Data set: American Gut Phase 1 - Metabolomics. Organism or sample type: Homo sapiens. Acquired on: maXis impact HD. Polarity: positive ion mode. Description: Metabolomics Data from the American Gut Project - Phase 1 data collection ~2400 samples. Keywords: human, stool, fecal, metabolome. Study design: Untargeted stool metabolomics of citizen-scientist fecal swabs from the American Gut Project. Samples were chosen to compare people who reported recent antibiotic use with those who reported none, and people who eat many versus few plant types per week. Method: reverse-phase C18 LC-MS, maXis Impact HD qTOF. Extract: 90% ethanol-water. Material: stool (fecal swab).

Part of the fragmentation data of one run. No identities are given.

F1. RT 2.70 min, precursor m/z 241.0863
241.0844 999
179.1084 317
113.0569 194
181.0628 188
218.0733 170
161.0661 156
97.0275 118
146.0424 115
212.0921 115
118.0293 109

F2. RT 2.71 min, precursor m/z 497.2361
497.2360 999
495.2418 224
299.1476 12
446.0606 10
459.2903 10

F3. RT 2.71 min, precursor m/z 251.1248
249.1191 999
163.0277 567
207.0554 545
161.0633 305
237.0638 275
145.0178 231
183.0811 223
148.0653 201
228.1085 183
233.0704 183

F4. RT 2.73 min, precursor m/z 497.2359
497.2362 999
495.2426 289

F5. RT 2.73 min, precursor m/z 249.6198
227.1045 999
161.0653 438
205.0915 425
207.0548 401
183.0794 395
163.0274 357
233.0691 285
189.0428 264
196.0835 161
225.0682 154

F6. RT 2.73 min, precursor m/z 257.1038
257.1034 999
182.0593 304
204.0703 253
235.0886 216
178.9985 212
205.0165 169
191.0628 142
249.0394 122
138.0333 121
181.0614 93

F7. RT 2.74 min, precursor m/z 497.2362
495.2414 999
497.2378 237
437.2357 118

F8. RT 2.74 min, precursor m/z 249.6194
227.1044 999
161.0660 402
207.0529 364
183.0777 339
189.0462 289
205.0909 240
163.0263 202
181.0400 196
233.0691 143
196.0883 117

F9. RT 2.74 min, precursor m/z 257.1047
257.1033 999
183.0804 939
161.0686 590
227.0996 515
182.0640 489
138.0329 479
147.0379 348
249.0511 323
89.0597 288
177.0444 257

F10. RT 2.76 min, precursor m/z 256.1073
256.1069 999
205.0922 171
161.0632 170
146.0426 95
148.0595 77
207.0530 75
227.1034 73
183.0770 70
168.0557 67
174.0714 62

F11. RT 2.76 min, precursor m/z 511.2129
509.2196 999
511.2136 588
451.2170 134
251.0800 57

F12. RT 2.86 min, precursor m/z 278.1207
278.1197 999
168.0534 229
251.0852 170
161.0657 153
207.0566 148
147.0379 132
184.0802 132
227.1007 127
159.0526 115
145.0145 113

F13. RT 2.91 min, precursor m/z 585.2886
585.2883 999
583.2958 241
525.2844 17
293.1382 12

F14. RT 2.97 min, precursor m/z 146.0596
146.0583 999
118.0645 782
99.0004 55
99.0651 49

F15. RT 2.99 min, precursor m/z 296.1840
133.0869 999
89.0592 972
124.0806 347
177.1166 286
80.0552 215
102.0681 131
142.0931 92
134.0934 77
103.0741 69
291.8781 66

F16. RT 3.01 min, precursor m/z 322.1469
322.1479 999
168.0535 153
103.0401 146
159.0482 115
203.0686 115
227.1018 109
271.1274 107
204.0692 106
189.0396 102
271.0738 97

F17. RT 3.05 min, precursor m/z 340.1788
340.1793 999
338.1721 40
337.6734 17
89.0591 15
166.0883 12
233.1374 7
133.0894 7
337.1696 6
198.0794 6
218.1044 5

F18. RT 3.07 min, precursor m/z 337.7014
315.1584 999
133.0860 793
166.0889 498
89.0597 472
251.0822 390
277.0919 387
321.1213 387
188.1070 377
103.0407 368
329.1902 317

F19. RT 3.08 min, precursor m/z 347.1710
347.1690 999
147.0381 110
89.0583 78
191.0370 58
204.0614 56
129.1044 48
323.9825 45
345.1651 45
213.0099 41
294.1546 41

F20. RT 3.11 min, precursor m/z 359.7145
89.0594 999
133.0852 512
166.0902 482
188.1035 435
144.0778 423
351.2008 338
210.1183 261
177.1132 222
251.0807 178
207.0560 165

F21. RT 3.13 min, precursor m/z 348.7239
89.0595 999
133.0858 827
177.1110 357
155.0992 209
221.1396 192
124.0809 134
102.0681 126
210.1148 107
188.1015 105
87.0428 89

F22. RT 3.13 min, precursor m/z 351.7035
89.0592 999
133.0869 621
144.0774 522
166.0912 506
188.1048 475
177.1119 323
232.1320 157
210.1174 110
221.1375 104
175.0933 87

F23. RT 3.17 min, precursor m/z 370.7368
133.0855 999
89.0594 771
177.1114 478
155.0995 179
199.1244 162
166.0890 162
144.0784 126
221.1379 119
80.0530 106
188.1042 104

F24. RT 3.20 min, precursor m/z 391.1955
391.1959 999
89.0607 99
133.0856 84
389.1879 63
177.1105 41
210.1153 41
384.2426 39
173.0806 37
149.0239 36
327.6720 36

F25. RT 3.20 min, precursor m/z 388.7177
133.0857 999
89.0602 927
166.0912 587
103.0405 367
195.0968 331
235.1139 215
104.0463 206
177.1156 197
340.1635 197
155.0477 184

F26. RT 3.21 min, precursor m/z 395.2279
89.0595 999
133.0854 767
166.0905 357
177.1131 357
144.0770 348
188.1045 319
210.1149 146
199.1243 144
155.0986 90
124.0797 82

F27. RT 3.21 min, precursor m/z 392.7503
89.0596 999
133.0858 692
177.1117 489
221.1395 274
199.1273 214
391.1994 201
166.0882 173
384.2359 171
102.0666 102
265.1668 91

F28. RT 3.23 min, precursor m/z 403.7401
89.0596 999
133.0850 847
166.0893 622
210.1160 577
188.1033 471
395.2285 438
144.0791 371
177.1118 319
232.1292 259
221.1401 205

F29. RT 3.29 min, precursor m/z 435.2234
435.2225 999
151.0686 120
103.0401 116
89.0599 95
173.0789 89
166.0913 68
217.1049 67
195.0930 62
254.1439 59
327.1556 56

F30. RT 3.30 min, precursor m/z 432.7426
424.2271 999
424.7373 984
133.0858 947
89.0580 793
239.1194 691
188.1042 676
195.0905 602
232.1297 529
103.0748 521
134.0909 514

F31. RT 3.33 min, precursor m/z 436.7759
89.0597 999
133.0856 616
177.1116 391
221.1414 240
188.1039 207
435.2224 173
155.1012 156
243.1526 134
210.1142 123
166.0928 119

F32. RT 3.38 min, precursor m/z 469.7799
89.0599 999
133.0872 710
461.2687 600
188.1020 337
210.1162 337
177.1153 287
144.0776 261
254.1417 255
221.1407 252
166.0881 239

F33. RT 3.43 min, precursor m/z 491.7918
133.0849 999
89.0588 954
483.2828 375
177.1144 280
210.1204 257
188.1046 210
211.1173 204
254.1428 194
144.0790 192
155.1007 189

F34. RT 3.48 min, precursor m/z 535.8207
89.0587 999
527.3087 913
133.0858 844
254.1423 479
535.8219 462
527.8104 412
177.1117 372
276.1592 293
144.0765 226
221.1413 213

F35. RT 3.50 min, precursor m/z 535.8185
527.3047 999
133.0855 879
89.0597 831
527.8088 568
535.8189 533
210.1156 395
232.1303 378
177.1129 353
166.0907 302
144.0754 286

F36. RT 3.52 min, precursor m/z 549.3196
133.0855 999
89.0596 710
177.1130 497
221.1372 244
188.1021 242
210.1172 231
166.0905 218
232.1292 217
144.0778 152
254.1435 122

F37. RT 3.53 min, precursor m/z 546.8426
133.0856 999
545.2852 827
177.1133 618
89.0595 572
221.1393 253
166.0902 245
188.1007 242
254.1428 175
243.1529 113
199.1248 108

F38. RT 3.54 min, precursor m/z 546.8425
89.0595 999
133.0849 900
177.1127 615
545.2863 486
166.0892 246
221.1407 204
232.1316 178
254.1435 151
265.1647 126
199.1262 112

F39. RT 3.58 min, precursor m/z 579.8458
133.0853 999
89.0607 468
221.1397 392
177.1113 357
571.3253 278
579.8486 272
265.1637 186
166.0880 176
210.1169 166
144.0776 157

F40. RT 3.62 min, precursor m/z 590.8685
133.0852 999
177.1108 455
589.3178 438
89.0605 404
221.1384 268
199.1246 183
102.0684 172
155.1003 170
210.1197 161
103.0374 154

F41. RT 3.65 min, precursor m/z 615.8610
133.0855 999
177.1143 968
89.0610 942
210.1171 494
144.0770 492
131.0689 277
166.0872 274
613.3528 246
188.1098 215
594.3566 215

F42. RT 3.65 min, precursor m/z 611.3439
133.0853 999
177.1130 744
611.3377 580
89.0583 500
468.2536 416
103.0395 337
593.3368 277
343.1691 219
594.3348 217
344.1753 184

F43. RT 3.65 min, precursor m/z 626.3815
623.0319 999
133.0857 633
177.1107 435
89.0593 400
624.0338 355
221.1375 150
199.1256 149
155.1004 132
624.3836 99
615.3596 64

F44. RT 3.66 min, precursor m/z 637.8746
89.0594 999
133.0859 759
177.1127 271
634.9030 195
166.0883 188
634.3528 183
144.0767 125
221.1435 120
635.4104 113
87.0457 97

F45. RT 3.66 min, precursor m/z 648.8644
648.8647 999
645.8890 673
646.3892 466
646.8853 326
133.0852 268
637.3688 245
637.8800 190
89.0607 166
166.0905 119
221.1387 103

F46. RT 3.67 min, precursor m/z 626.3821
623.0309 999
624.0346 337
89.0589 231
133.0844 201
177.1145 188
199.1267 138
265.1647 107
221.1362 96
247.9322 84
541.0031 61

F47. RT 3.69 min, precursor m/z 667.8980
667.9030 999
133.0872 651
89.0593 406
665.4205 265
665.9173 188
659.3832 173
659.8901 171
177.1111 151
656.9125 83
90.0614 78

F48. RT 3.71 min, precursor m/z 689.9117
689.9114 999
89.0608 519
687.4415 397
133.0871 315
681.3930 214
177.1118 140
687.9459 103
166.0911 102
679.4108 97
144.0761 95

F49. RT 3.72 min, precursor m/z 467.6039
89.0593 999
144.0772 894
188.1048 810
133.0844 709
177.1134 552
210.1208 500
221.1447 410
235.7898 363
166.0844 315
155.0988 258

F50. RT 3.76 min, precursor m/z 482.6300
89.0602 999
133.0855 947
177.1120 397
144.0780 395
155.0999 382
221.1399 372
166.0905 341
199.1255 294
80.0552 274
210.1152 250

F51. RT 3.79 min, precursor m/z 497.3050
133.0857 999
89.0607 813
177.1118 599
215.1273 531
166.0943 289
221.1401 236
188.1042 220
144.0780 209
102.0669 187
146.0952 154

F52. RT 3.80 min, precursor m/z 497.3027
215.1285 999
133.0860 989
89.0596 838
177.1123 473
102.0671 438
124.0816 428
479.2825 381
188.1046 353
221.1369 341
155.1012 232

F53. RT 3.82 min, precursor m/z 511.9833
89.0595 999
133.0859 904
177.1140 405
215.1293 372
166.0919 349
221.1393 307
199.1272 235
210.1133 199
497.2914 191
124.0806 190

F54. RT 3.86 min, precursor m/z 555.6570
89.0593 999
133.0873 890
215.1282 810
177.1112 737
259.1552 642
144.0772 401
155.0981 398
166.0911 389
265.1711 351
541.3198 295

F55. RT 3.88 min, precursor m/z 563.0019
166.0891 999
177.1107 864
232.1317 704
133.0864 697
221.1384 665
144.0775 422
89.0585 410
216.1285 251
80.0548 235
233.1286 231

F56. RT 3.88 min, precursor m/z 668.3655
668.3613 999
126.0942 116
150.0925 108
133.0872 97
625.3757 95
666.3091 93
275.1728 85
177.1129 78
293.3415 76
102.0675 70

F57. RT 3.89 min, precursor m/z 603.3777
215.1288 999
603.3834 189
133.0846 173
585.3535 154
567.3351 153
303.1827 132
259.1567 131
177.1162 115
89.0610 98
216.1288 93

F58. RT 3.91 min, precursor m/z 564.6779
133.0859 999
177.1127 618
89.0608 407
221.1366 259
155.0991 252
199.1253 239
146.0967 174
168.1056 174
178.1151 153
243.1519 147

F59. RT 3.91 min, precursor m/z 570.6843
133.0856 999
89.0597 599
177.1123 504
124.0803 391
232.1292 210
188.1008 179
221.1408 179
87.0418 166
243.1463 162
309.1800 157

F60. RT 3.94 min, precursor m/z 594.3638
133.0859 999
89.0589 741
177.1112 740
221.1368 339
155.1004 268
243.1536 196
124.0814 179
102.0672 140
175.0965 125
80.0541 110

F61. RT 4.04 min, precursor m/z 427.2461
427.2510 999
309.2337 172
295.2292 112
345.1232 109
181.0936 103
312.0848 103
317.0688 100
387.2149 97
395.2325 94
253.1593 91

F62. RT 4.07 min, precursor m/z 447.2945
447.2933 999
428.3181 367
430.3268 266
429.3211 143
128.0680 81
271.2073 65
431.3303 52
273.2231 49
193.0528 46
251.0839 46

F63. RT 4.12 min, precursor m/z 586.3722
133.0853 999
89.0589 811
199.1297 502
177.1130 450
586.3726 275
146.0943 237
155.1028 224
188.1051 188
142.8193 175
210.1272 163

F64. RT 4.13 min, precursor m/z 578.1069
89.0599 999
177.1128 695
133.0854 553
124.0800 315
221.1346 198
265.1637 187
232.1306 165
283.1492 159
168.1091 145
239.1482 145

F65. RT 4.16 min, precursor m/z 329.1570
329.1557 999
283.1510 103
242.1520 95
327.2224 88
286.1087 79
149.0975 56
125.0683 51
272.0913 51
294.0299 51
172.0607 47

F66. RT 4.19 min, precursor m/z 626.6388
623.0312 999
624.0342 352
541.0114 105
89.0605 97
622.9490 92
221.1402 89
199.1381 76
177.1121 72
625.0455 72
559.0182 71

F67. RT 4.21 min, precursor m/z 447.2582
447.2591 999
237.0769 235
429.1156 104
445.2509 104
193.0485 89
445.2766 79
385.1010 78
238.0759 73
341.0683 71
428.3185 68

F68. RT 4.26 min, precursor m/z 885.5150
885.5106 999
343.1658 294
635.3406 254
760.4308 211
509.2321 147
761.4378 134
883.4971 131
510.2608 100
275.1740 95
636.3458 93

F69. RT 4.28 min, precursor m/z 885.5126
885.5118 999
760.4279 233
635.3517 216
761.4312 174
343.1665 131
883.5134 117
376.2032 109
675.0218 89
882.4736 80
325.1599 67

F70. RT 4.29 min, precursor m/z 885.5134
885.5134 999
635.3496 356
343.1637 306
760.4148 246
761.4291 210
636.3552 187
634.3235 119
883.5017 119
699.8964 114
87.0438 104

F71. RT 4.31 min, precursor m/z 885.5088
885.5147 999
760.4249 258
344.1672 165
343.1781 141
761.4124 139
635.3450 124
636.3430 120
468.2478 96
561.3733 85
820.8885 83

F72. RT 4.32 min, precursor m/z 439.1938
379.1704 999
437.1773 766
320.1626 597
421.3189 519
151.9855 506
157.1350 493
93.0715 480
377.2359 480
306.9539 467
143.1186 454

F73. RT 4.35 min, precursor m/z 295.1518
295.1552 999
235.1320 158
199.1450 63
293.1275 55
81.0300 52
135.1180 52
293.3000 50
153.1297 47
198.1291 45
275.1990 43

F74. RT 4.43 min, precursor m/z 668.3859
668.3914 999
133.0864 476
580.2778 404
573.3703 333
385.2228 285
89.0573 270
539.3155 246
589.3151 246
213.1125 238
473.2719 238

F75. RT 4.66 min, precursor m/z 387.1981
387.1986 999
283.1559 111
324.1740 81
349.0496 81
295.2027 79
385.1721 79
89.0613 73
245.2355 68
357.6904 68
322.0309 64

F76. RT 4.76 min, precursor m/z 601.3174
601.3176 999
599.2794 100
287.6935 76
598.4102 74
117.0522 71
210.1010 65
144.0542 63
529.0079 60
102.0695 58
377.2175 58

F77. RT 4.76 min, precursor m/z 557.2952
102.0726 999
450.9513 779
541.3944 761
555.2848 660
555.3490 643
162.1398 609
526.9802 592
236.8017 542
203.1473 508
263.0913 508

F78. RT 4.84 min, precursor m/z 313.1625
313.1607 999
311.1862 119
231.1857 82
243.1174 67
212.1053 51
143.0360 46
150.9762 45
310.2424 45
118.0001 43
195.0186 42

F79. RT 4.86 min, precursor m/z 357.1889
357.1899 999
187.0595 121
355.3386 82
190.1842 73
239.1881 73
339.9528 73
168.1009 67
355.2037 65
155.0232 60
210.9214 60

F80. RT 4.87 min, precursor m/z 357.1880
357.1916 999
313.1630 130
355.2475 70
310.1656 54
316.3440 52
245.2213 51
330.1284 49
355.2869 49
99.9899 43
113.0547 43

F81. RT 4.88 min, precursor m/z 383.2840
171.1388 999
365.2560 119
172.1397 84

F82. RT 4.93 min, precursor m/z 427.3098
171.1388 999
409.2801 129
172.1430 118

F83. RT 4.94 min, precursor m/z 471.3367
171.1382 999
453.3079 151
172.1422 96

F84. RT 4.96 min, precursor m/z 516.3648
171.1385 999
514.3587 257
497.3318 210
172.1417 115
498.3368 49
133.0853 44

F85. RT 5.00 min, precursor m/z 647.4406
171.1380 999
647.4402 238
629.4108 134
172.1411 93
630.4163 74
133.0864 61
89.0592 45
177.1168 44

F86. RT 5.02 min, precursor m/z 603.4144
171.1384 999
585.3830 157
172.1421 128
603.4156 113
133.0851 51
586.3849 51
89.0595 45
117.0913 41

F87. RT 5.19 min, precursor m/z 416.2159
119.0855 999
135.0801 180
120.0883 110

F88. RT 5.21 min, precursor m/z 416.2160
119.0854 999
135.0801 171
120.0891 133

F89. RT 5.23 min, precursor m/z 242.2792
163.1455 999
113.1326 540

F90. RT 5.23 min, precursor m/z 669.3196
357.1482 999
358.1542 192
359.1364 101
667.3233 83
232.1302 79
375.1593 73
185.1301 71
652.2046 71
159.1180 69
646.8447 69

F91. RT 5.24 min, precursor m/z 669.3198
357.1459 999
358.1458 340
490.3517 130
669.3270 124
667.3130 100
411.1953 98
115.0778 92
405.1613 87
344.1394 70
582.3566 70

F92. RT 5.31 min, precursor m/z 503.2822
503.2834 999
237.0976 156
247.1656 149
501.2954 136
427.2285 126
282.9088 123
488.2751 120
258.9682 104
121.0599 101
165.1610 91

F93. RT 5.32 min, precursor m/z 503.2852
503.2861 999
501.2966 118
458.1626 70
367.2114 65
249.1868 61
115.0786 60
323.2481 46
125.9609 45
457.2709 42
109.1011 41

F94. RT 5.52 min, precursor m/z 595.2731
595.2769 999
535.2491 373
250.1654 173
275.1949 161
593.3561 154
131.0842 145
355.1866 145
416.2091 145
593.3314 135
177.1141 116

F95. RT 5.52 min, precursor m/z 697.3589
371.1612 999
357.1385 166
372.1747 135
349.1862 129
612.3272 111
637.3698 104
695.3455 104
353.1869 86
91.0590 80
617.7610 80

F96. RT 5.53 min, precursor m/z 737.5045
737.5041 999
735.4797 99
133.0852 61
227.1993 59
580.7588 54
529.7984 53
299.2027 48
441.2393 48
135.0763 46
207.0607 46

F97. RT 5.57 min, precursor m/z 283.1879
283.1908 999
227.8783 152
107.0808 114
85.1003 107
121.1031 107
127.1138 97
129.0859 93
263.2351 93
111.1153 83
109.1038 73

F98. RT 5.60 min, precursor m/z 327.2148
327.2152 999
325.1591 99
121.0992 62
237.1085 60
199.0484 51
249.0949 50
88.9541 44
325.2530 44
209.1257 43
172.0471 42

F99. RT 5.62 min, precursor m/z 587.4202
199.1698 999
569.3898 211
587.4205 170
200.1732 117
570.3909 63
133.0859 50
89.0597 47

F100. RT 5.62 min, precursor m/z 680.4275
680.4277 999
507.2788 35
199.1685 16
508.2874 14

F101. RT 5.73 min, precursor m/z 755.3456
755.3473 999
753.3714 491
635.2996 238
133.0850 205
157.1050 198
693.3480 143
393.2298 133
752.4248 130
695.3198 125
731.3223 115

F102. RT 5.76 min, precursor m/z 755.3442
755.3460 999
753.3682 855
693.3494 339
695.3313 235
635.3110 192
166.0927 155
243.1508 104
305.1741 104
246.2343 97
515.2915 93

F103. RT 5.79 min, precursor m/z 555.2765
555.2763 999
177.1260 187
146.0987 164
495.2600 139
137.0670 129
493.2849 124
87.0426 121
553.3380 114
553.6182 114
435.2448 106

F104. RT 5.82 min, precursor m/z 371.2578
371.2621 999
217.1627 104
353.2518 81
218.1686 77
161.0837 73
149.0999 71
235.1733 71
346.2060 71
137.1344 69
236.0914 69

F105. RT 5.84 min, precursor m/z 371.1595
371.1608 999
327.1959 106
369.1749 103
346.2123 95
354.2569 89
242.1429 80
369.3138 80
147.0475 74
259.1105 74
214.2339 68

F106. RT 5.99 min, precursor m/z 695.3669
695.3627 999
693.3561 227
575.3188 220
635.3529 203
637.3219 196
197.1297 181
177.1096 179
133.0888 174
145.1029 140
638.3310 133

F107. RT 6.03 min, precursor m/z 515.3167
515.3203 999
472.1790 143
513.2518 135
261.2228 105
221.1420 99
449.1565 91
453.3141 86
457.8247 86
124.0773 84
439.2011 84

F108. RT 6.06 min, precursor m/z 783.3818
783.3763 999
781.3975 810
723.3496 268
543.2867 204
781.1800 180
779.5211 175
145.1033 173
722.3870 166
481.2852 159
177.1168 151

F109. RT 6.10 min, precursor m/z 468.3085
327.2923 999
468.3027 777
296.2972 263
328.2942 254
408.2522 211
450.2956 211
353.1591 184
347.2150 173
287.2042 168
204.1799 154

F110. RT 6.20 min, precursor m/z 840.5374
840.5377 999
837.5042 84
838.0062 70
838.5103 44
228.2047 31
227.2023 26
836.5786 22
639.3559 22
837.5920 18
839.0048 16

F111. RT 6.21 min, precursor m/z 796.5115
796.5115 999
793.4760 136
793.9780 131
794.4825 57
794.9793 35
595.3345 25
133.0849 23
227.2018 21
89.0599 20
792.5592 20

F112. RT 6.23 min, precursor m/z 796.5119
796.5114 999
793.9772 40
793.4753 36
595.3293 23
792.5604 21
794.4847 19
133.0858 17
228.2070 15
793.5613 14
177.1151 13

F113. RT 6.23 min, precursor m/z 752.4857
752.4846 999
749.4508 33
749.9572 27
551.3033 27
227.2014 21
228.2049 16
750.4514 15

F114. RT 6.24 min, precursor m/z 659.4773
227.2013 999
659.4775 195
228.2046 166
641.4467 112
133.0856 66
89.0599 44
642.4500 44

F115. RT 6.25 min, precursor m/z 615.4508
227.2011 999
615.4514 207
597.4217 192
228.2044 159
598.4249 64
133.0859 59
89.0597 45
177.1132 41

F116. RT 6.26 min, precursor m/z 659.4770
227.2011 999
228.2043 172
659.4771 165
641.4481 87
133.0857 69
89.0598 55

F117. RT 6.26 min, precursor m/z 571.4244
227.2010 999
553.3954 173
228.2043 168
571.4249 94
554.3976 53
133.0857 43

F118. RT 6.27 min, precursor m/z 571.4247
227.2011 999
553.3947 169
228.2043 160
571.4254 104
554.3978 54
133.0861 44
